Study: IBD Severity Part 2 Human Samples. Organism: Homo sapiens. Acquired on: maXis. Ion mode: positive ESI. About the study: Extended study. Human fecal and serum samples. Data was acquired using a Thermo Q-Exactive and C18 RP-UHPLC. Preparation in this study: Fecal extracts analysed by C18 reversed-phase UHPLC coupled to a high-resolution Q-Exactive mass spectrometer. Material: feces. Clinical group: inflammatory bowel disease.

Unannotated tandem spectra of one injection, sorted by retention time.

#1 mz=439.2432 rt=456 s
TOP [above 50% of base peak]: [337.2032]
HIGH [20-50%]: [319.1944 / 355.2170]
MID [5-20%]: [209.0752 / 320.1986 / 338.2104 / 339.2065]

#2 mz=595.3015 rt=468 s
TOP [above 50% of base peak]: [535.2683 / 536.2701]
HIGH [20-50%]: [200.9523 / 461.2453 / 566.2458]

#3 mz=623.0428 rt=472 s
TOP [above 50% of base peak]: [540.0073]
HIGH [20-50%]: [475.9903 / 477.9879 / 558.0190]
MID [5-20%]: [393.9682 / 413.9728 / 415.9692 / 455.9894 / 541.0112 / 559.0201]

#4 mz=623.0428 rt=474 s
TOP [above 50% of base peak]: [540.0053]
HIGH [20-50%]: [477.9926 / 558.0151]
MID [5-20%]: [331.9541 / 353.9563 / 393.9724 / 413.9767 / 415.9714 / 455.9833 / 475.9937]

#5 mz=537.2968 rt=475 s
TOP [above 50% of base peak]: [537.2891]
HIGH [20-50%]: [509.2930]
MID [5-20%]: [80.9474 / 437.2751 / 438.2788 / 494.2778 / 497.2745 / 508.2408 / 510.3015 / 522.2582]

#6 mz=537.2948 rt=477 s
TOP [above 50% of base peak]: [537.2877]
HIGH [20-50%]: [509.2876]
MID [5-20%]: [95.0841 / 436.2622 / 437.2704 / 449.2448 / 497.2861 / 510.3085 / 522.2675]
LOW [below 5%]: [509.2260]

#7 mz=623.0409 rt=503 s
TOP [above 50% of base peak]: [540.0067 / 623.0319]
HIGH [20-50%]: [477.9887 / 558.0178]
MID [5-20%]: [331.9532 / 393.9688 / 415.9753 / 455.9883 / 475.9952 / 541.0073]

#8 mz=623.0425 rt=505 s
TOP [above 50% of base peak]: [540.0072]
HIGH [20-50%]: [455.9877 / 477.9891 / 558.0192]
MID [5-20%]: [289.9464 / 393.9696 / 415.9743 / 475.9922 / 541.0070 / 559.0161]

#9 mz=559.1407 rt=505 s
TOP [above 50% of base peak]: [200.9530 / 225.0468 / 266.9948 / 301.2099]

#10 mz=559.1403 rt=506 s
TOP [above 50% of base peak]: [73.0455 / 166.0921 / 225.0643 / 287.0217 / 355.0727 / 357.0674 / 523.9644]
HIGH [20-50%]: [299.0591 / 356.0741 / 358.0645]

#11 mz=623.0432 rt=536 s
TOP [above 50% of base peak]: [540.0076]
HIGH [20-50%]: [393.9684 / 477.9886 / 558.0186]
MID [5-20%]: [291.9413 / 413.9801 / 415.9739 / 455.9862 / 475.9892 / 541.0130]

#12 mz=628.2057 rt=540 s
TOP [above 50% of base peak]: [355.0707]
HIGH [20-50%]: [223.0645 / 225.0419 / 285.0085 / 299.0626 / 356.0706 / 357.0655]
MID [5-20%]: [281.0517 / 359.0293 / 371.1062]

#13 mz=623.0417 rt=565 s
TOP [above 50% of base peak]: [540.0057 / 623.0328]
HIGH [20-50%]: [477.9916 / 558.0175]
MID [5-20%]: [353.9543 / 393.9712 / 455.9863 / 475.9948 / 541.0097 / 559.0243]

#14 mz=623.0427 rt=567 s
TOP [above 50% of base peak]: [540.0050 / 623.0337]
HIGH [20-50%]: [475.9966 / 477.9904 / 558.0137]
MID [5-20%]: [393.9698 / 413.9753 / 415.9743 / 455.9887 / 541.0058]

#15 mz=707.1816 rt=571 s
TOP [above 50% of base peak]: [355.0712 / 356.0713]
HIGH [20-50%]: [282.0499 / 299.0610 / 301.0558 / 357.0669 / 358.0757 / 359.0318 / 432.0901]
MID [5-20%]: [357.0256]

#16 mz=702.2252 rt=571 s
TOP [above 50% of base peak]: [299.0655 / 355.0707]
HIGH [20-50%]: [223.0654 / 356.0702 / 357.0705 / 359.0259 / 371.1004 / 429.0896 / 430.0926]
MID [5-20%]: [281.0497]

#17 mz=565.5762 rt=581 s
TOP [above 50% of base peak]: [282.2776 / 310.3107]
HIGH [20-50%]: [281.2953 / 299.3062 / 311.3156 / 327.3374]
MID [5-20%]: [283.2887 / 300.3078 / 309.3263 / 565.5801]

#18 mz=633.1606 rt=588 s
TOP [above 50% of base peak]: [631.4878 / 633.1521]
HIGH [20-50%]: [107.9664]
MID [5-20%]: [80.9480 / 90.9772 / 184.8870 / 226.9576 / 284.8160 / 295.1153 / 323.1509]

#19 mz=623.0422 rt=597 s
TOP [above 50% of base peak]: [540.0053]
HIGH [20-50%]: [455.9837 / 477.9890 / 558.0181]
MID [5-20%]: [331.9531 / 393.9731 / 413.9792 / 415.9725 / 475.9951 / 541.0136]

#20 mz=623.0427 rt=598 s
TOP [above 50% of base peak]: [477.9909 / 540.0063]
HIGH [20-50%]: [558.0186]
MID [5-20%]: [331.9551 / 393.9699 / 413.9714 / 415.9723 / 455.9843 / 475.9919 / 541.0122]

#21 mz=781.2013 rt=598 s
TOP [above 50% of base peak]: [355.0696 / 357.0641]
HIGH [20-50%]: [299.0646 / 301.0569 / 356.0697 / 358.0695 / 371.1015 / 372.0961 / 373.1021 / 431.0861]

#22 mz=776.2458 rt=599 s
TOP [above 50% of base peak]: [355.0693 / 371.1009]
HIGH [20-50%]: [223.0652 / 299.0615 / 356.0680 / 359.0294 / 429.0875 / 445.1250]
MID [5-20%]: [281.0535 / 446.1240]

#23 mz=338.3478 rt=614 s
TOP [above 50% of base peak]: [83.0852 / 95.0859 / 135.1170]
HIGH [20-50%]: [69.0696 / 81.0699 / 97.1009 / 107.0847 / 109.1012 / 111.0810 / 121.1021]

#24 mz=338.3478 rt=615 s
TOP [above 50% of base peak]: [69.0696 / 81.0696 / 83.0852 / 93.0700 / 95.0857 / 97.0635 / 97.1016 / 100.0761 / 107.0866 / 121.1007]

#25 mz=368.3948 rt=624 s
TOP [above 50% of base peak]: [368.3893]
MID [5-20%]: [71.0856 / 88.0750 / 97.0658 / 311.1795]
LOW [below 5%]: [102.0888 / 109.0267 / 165.0506 / 181.0782 / 309.1335]

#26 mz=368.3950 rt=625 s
TOP [above 50% of base peak]: [368.3901]
MID [5-20%]: [88.0756 / 97.1014 / 109.0996 / 116.1075 / 117.9643 / 179.1008 / 209.0791 / 214.2143 / 237.1097]

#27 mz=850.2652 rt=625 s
TOP [above 50% of base peak]: [355.0700 / 371.1010]
HIGH [20-50%]: [223.0625 / 299.0630 / 356.0695 / 357.0679 / 372.1044 / 429.0910 / 445.1181]
MID [5-20%]: [373.1005]

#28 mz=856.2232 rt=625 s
TOP [above 50% of base peak]: [355.0703 / 356.0687 / 373.1012]
HIGH [20-50%]: [223.0652 / 301.0604 / 357.0669 / 371.1020 / 372.0992 / 429.0917 / 431.0865]

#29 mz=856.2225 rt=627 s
TOP [above 50% of base peak]: [856.2114]
HIGH [20-50%]: [355.0726 / 356.0755 / 357.0734 / 371.1023 / 373.1048]
MID [5-20%]: [299.0607 / 301.0556 / 372.1007 / 430.0927]

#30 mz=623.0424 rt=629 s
TOP [above 50% of base peak]: [540.0084]
HIGH [20-50%]: [475.9979 / 477.9865 / 558.0131]
MID [5-20%]: [393.9726 / 413.9810 / 415.9737 / 455.9868 / 457.9863 / 541.0084]

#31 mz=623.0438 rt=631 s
TOP [above 50% of base peak]: [540.0096 / 623.0345]
HIGH [20-50%]: [475.9908 / 477.9896 / 558.0185]
MID [5-20%]: [331.9573 / 393.9727 / 413.9764 / 415.9742 / 455.9850]

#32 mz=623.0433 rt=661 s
TOP [above 50% of base peak]: [540.0073]
HIGH [20-50%]: [455.9898 / 477.9930 / 558.0165]
MID [5-20%]: [253.1077 / 295.1521 / 393.9766 / 415.9677 / 437.4618 / 475.9919]

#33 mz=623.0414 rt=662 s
TOP [above 50% of base peak]: [540.0037 / 623.0326]
HIGH [20-50%]: [393.9718 / 475.9906 / 477.9887]
MID [5-20%]: [123.0415 / 269.9433 / 351.9602 / 413.9762 / 558.0135]

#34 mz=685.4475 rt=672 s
TOP [above 50% of base peak]: [80.9468 / 158.9608 / 226.9520 / 237.1076 / 315.1881 / 351.1728 / 446.9889 / 520.2692 / 683.5915 / 683.6334]

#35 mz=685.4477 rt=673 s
TOP [above 50% of base peak]: [685.4366]

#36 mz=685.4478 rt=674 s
TOP [above 50% of base peak]: [685.4373]
LOW [below 5%]: [685.2888]

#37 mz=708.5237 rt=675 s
TOP [above 50% of base peak]: [551.3298 / 607.3934 / 663.4543]
HIGH [20-50%]: [495.2707 / 608.3980 / 664.4569]
MID [5-20%]: [496.2719 / 552.3327 / 553.3367 / 665.4642]

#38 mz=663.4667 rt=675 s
TOP [above 50% of base peak]: [495.2700 / 551.3303]
HIGH [20-50%]: [439.1982 / 496.2722 / 552.3310 / 607.3868 / 608.4018]
MID [5-20%]: [384.1459 / 440.2130 / 553.3300]

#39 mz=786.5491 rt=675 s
TOP [above 50% of base peak]: [124.0867]
HIGH [20-50%]: [122.0967 / 607.3903]
MID [5-20%]: [125.0892 / 551.3311 / 608.3979 / 663.4565 / 664.4586 / 665.4685 / 784.2010]

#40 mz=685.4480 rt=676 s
TOP [above 50% of base peak]: [685.4368]

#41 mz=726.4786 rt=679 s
TOP [above 50% of base peak]: [685.4371]
HIGH [20-50%]: [686.4407]
MID [5-20%]: [687.4426]
LOW [below 5%]: [688.4471]

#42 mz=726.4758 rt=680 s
TOP [above 50% of base peak]: [685.4370]
HIGH [20-50%]: [686.4406]
MID [5-20%]: [687.4434]
LOW [below 5%]: [226.9535 / 688.4501 / 703.4347]

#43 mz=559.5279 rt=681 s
TOP [above 50% of base peak]: [80.9475 / 90.9777 / 123.0436 / 158.9640 / 226.9539]
HIGH [20-50%]: [161.0194 / 175.0335 / 218.9208 / 267.1221 / 293.1706]

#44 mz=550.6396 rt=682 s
TOP [above 50% of base peak]: [73.0469 / 123.0423 / 177.0924 / 548.3629]
HIGH [20-50%]: [64.9771 / 90.9765 / 107.9675 / 158.9652 / 218.9231 / 375.2171]

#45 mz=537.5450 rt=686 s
TOP [above 50% of base peak]: [282.2796]
HIGH [20-50%]: [283.2852]
MID [5-20%]: [128.9522 / 147.0015 / 158.9628 / 223.0930 / 237.1086 / 281.2953 / 299.3079 / 349.1671]

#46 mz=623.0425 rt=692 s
TOP [above 50% of base peak]: [216.9226 / 540.0018 / 623.0363]
HIGH [20-50%]: [80.9482 / 90.9771 / 226.9493 / 413.9774 / 477.9888 / 558.0148]
MID [5-20%]: [158.9646]

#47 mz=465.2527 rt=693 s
TOP [above 50% of base peak]: [90.9763]
HIGH [20-50%]: [158.9631]
MID [5-20%]: [64.9783 / 80.9476 / 123.0413 / 226.9522 / 237.1092 / 293.1397 / 463.2278 / 463.3021]

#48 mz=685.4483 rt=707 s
TOP [above 50% of base peak]: [158.9652 / 226.9518 / 251.1211]
HIGH [20-50%]: [107.9690 / 181.0834 / 216.9219 / 453.1902 / 642.9883 / 683.3676 / 683.6331]

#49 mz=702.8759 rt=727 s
TOP [above 50% of base peak]: [226.9519]
MID [5-20%]: [90.9755 / 158.9638 / 294.9373 / 362.9240 / 430.9118]
LOW [below 5%]: [200.9542 / 227.9570]

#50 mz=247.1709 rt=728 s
TOP [above 50% of base peak]: [124.0869]
HIGH [20-50%]: [148.0864]
MID [5-20%]: [83.0605 / 107.0602 / 125.0887 / 165.1131]
LOW [below 5%]: [66.0335]

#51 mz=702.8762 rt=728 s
TOP [above 50% of base peak]: [226.9520]
HIGH [20-50%]: [362.9265]
MID [5-20%]: [90.9765 / 158.9641 / 294.9396 / 430.9149]
LOW [below 5%]: [227.9542]

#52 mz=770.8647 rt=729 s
TOP [above 50% of base peak]: [226.9513]
HIGH [20-50%]: [362.9268 / 430.9134]
MID [5-20%]: [158.9638 / 294.9386]
LOW [below 5%]: [90.9760 / 227.9561 / 363.9254 / 498.9054 / 566.8909]

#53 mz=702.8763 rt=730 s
TOP [above 50% of base peak]: [226.9513]
HIGH [20-50%]: [362.9265]
MID [5-20%]: [158.9650 / 227.9556 / 294.9433 / 430.9133]
LOW [below 5%]: [90.9758 / 177.1149 / 282.8939 / 416.8763]

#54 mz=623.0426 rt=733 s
TOP [above 50% of base peak]: [540.0046]
HIGH [20-50%]: [477.9875 / 558.0146]
MID [5-20%]: [331.9508 / 393.9705 / 413.9761 / 415.9731 / 455.9922 / 475.9944 / 541.0035]

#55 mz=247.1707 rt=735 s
TOP [above 50% of base peak]: [124.0878]
HIGH [20-50%]: [84.9587 / 148.0861]
MID [5-20%]: [72.9364 / 83.0608 / 127.8924 / 128.8691 / 135.9695 / 143.8594 / 192.9128]

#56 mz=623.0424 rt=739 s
TOP [above 50% of base peak]: [540.0067]
HIGH [20-50%]: [477.9907 / 558.0202]
MID [5-20%]: [331.9534 / 393.9705 / 413.9738 / 415.9731 / 455.9878 / 475.9937 / 541.0107]

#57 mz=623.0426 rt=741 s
TOP [above 50% of base peak]: [540.0057 / 623.0337]
HIGH [20-50%]: [477.9894 / 558.0165]
MID [5-20%]: [393.9709 / 413.9758 / 415.9724 / 455.9880 / 475.9962 / 541.0097]
